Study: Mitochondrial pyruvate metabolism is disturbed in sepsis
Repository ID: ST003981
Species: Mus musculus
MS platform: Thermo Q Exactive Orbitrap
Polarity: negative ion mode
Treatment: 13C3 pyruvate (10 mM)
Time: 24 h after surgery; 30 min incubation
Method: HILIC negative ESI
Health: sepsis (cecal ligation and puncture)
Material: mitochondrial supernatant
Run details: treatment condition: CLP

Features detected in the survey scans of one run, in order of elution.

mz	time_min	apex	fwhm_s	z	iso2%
115.920	0.77	3.0e6	2	-	-
233.867	0.79	6.7e6	4	-	-
99.926	0.79	5.1e6	3	-	-
132.923	0.79	3.9e6	3	-	-
114.934	0.79	2.8e6	8	-	-
113.926	0.79	2.0e6	3	-	-
200.859	0.79	1.8e6	2	-	-
307.903	0.79	1.5e6	2	-	-
101.934	0.79	1.3e6	2	-	-
234.864	0.79	1.3e6	5	-	-
117.919	0.79	1.2e6	2	-	-
230.869	0.79	1.1e6	2	-	-
234.867	0.79	8.6e5	3	-	-
235.967	0.79	5.4e5	9	-	-
293.887	0.79	5.4e5	3	-	-
132.943	0.79	5.1e5	2	-	-
235.865	0.79	3.7e5	3	-	-
231.872	0.79	3.5e5	3	-	-
236.862	0.79	3.0e5	3	-	-
117.929	0.80	6.5e6	8	-	-
232.869	0.80	3.8e6	4	-	-
216.853	0.80	2.8e6	3	-	-
217.853	0.80	5.4e5	3	-	-
206.843	0.80	4.2e5	5	-	-
333.791	0.80	3.2e5	3	-	-
142.944	0.81	3.5e5	15	-	-
160.937	0.81	3.2e5	14	-	-
174.934	0.84	1.2e6	15	-	-
72.009	0.86	6.1e5	29	-	-
158.939	0.91	8.8e6	4	-	-
141.017	0.94	9.1e6	12	-	-
302.962	0.98	7.1e5	30	-	-
316.977	1.00	4.6e6	29	1	38
112.986	1.00	6.0e5	32	-	-
317.975	1.01	8.9e6	26	1	-
385.963	1.01	6.9e5	12	-	-
297.025	1.01	6.3e5	23	-	-
384.965	1.02	4.4e5	13	-	-
399.979	1.03	4.0e6	9	1	-
398.981	1.03	2.5e6	10	-	-
400.976	1.03	9.7e5	10	-	-
467.967	1.03	6.2e5	8	-	-
198.931	1.03	4.6e5	12	-	-
169.048	1.03	4.0e5	10	-	-
435.946	1.03	3.6e5	22	-	-
466.969	1.03	3.2e5	9	-	-
481.982	1.04	2.7e6	8	1	-
562.989	1.04	6.0e5	7	-	-
127.997	1.04	5.7e5	10	-	-
482.980	1.04	5.5e5	7	-	-
184.136	1.05	3.1e6	5	-	-
291.006	1.05	2.6e6	8	1	-
644.991	1.05	3.2e5	6	-	-
236.007	1.05	3.0e5	8	-	-
469.029	1.06	3.8e6	6	1	3
551.032	1.06	1.6e6	5	1	-
480.985	1.06	1.6e6	8	-	-
209.004	1.06	1.4e6	8	1	-
455.013	1.06	9.7e5	6	1	-
633.035	1.06	7.6e5	5	1	-
715.038	1.06	5.8e5	5	1	-
537.017	1.06	5.8e5	6	1	-
645.989	1.06	4.2e5	6	1	-
619.020	1.06	3.6e5	6	-	-
358.993	1.06	3.6e5	7	-	-
276.991	1.06	3.3e5	8	-	-
387.024	1.07	8.5e6	6	1	2
127.001	1.07	7.4e6	12	-	-
142.020	1.07	4.7e6	9	1	-
373.009	1.07	2.0e6	7	1	-
563.986	1.07	7.5e5	7	1	-
116.972	1.07	3.8e5	11	-	-
430.145	1.07	3.8e5	6	-	-
701.022	1.07	3.0e5	5	-	-
180.088	1.08	7.8e6	8	1	-
266.139	1.08	1.8e6	8	1	-
348.141	1.08	7.4e5	6	-	-
140.121	1.08	5.0e5	10	-	-
141.020	1.09	5.7e5	6	1	18
381.008	1.10	4.7e5	6	-	-
166.072	1.10	4.7e5	10	-	-
184.136	1.11	4.1e6	4	1	-
299.005	1.11	9.7e5	9	1	-
183.130	1.11	5.7e5	9	-	-
147.030	1.11	3.0e5	19	-	-
115.921	1.12	9.7e6	3	-	-
236.971	1.12	6.1e6	4	-	-
161.046	1.12	3.1e6	51	1	3
101.024	1.12	2.6e6	31	-	-
113.024	1.12	2.1e6	254	-	-
119.035	1.12	1.5e6	46	1	-
99.009	1.12	1.1e6	8	-	-
89.024	1.12	9.6e5	46	-	-
217.003	1.14	4.0e6	30	1	-
314.977	1.14	5.0e5	29	-	-
115.921	1.14	9.5e6	10	-	-
143.991	1.14	3.2e5	29	-	-
202.987	1.16	3.8e5	28	-	-
201.957	1.18	5.3e5	25	-	-
233.867	1.18	5.3e5	28	1	-
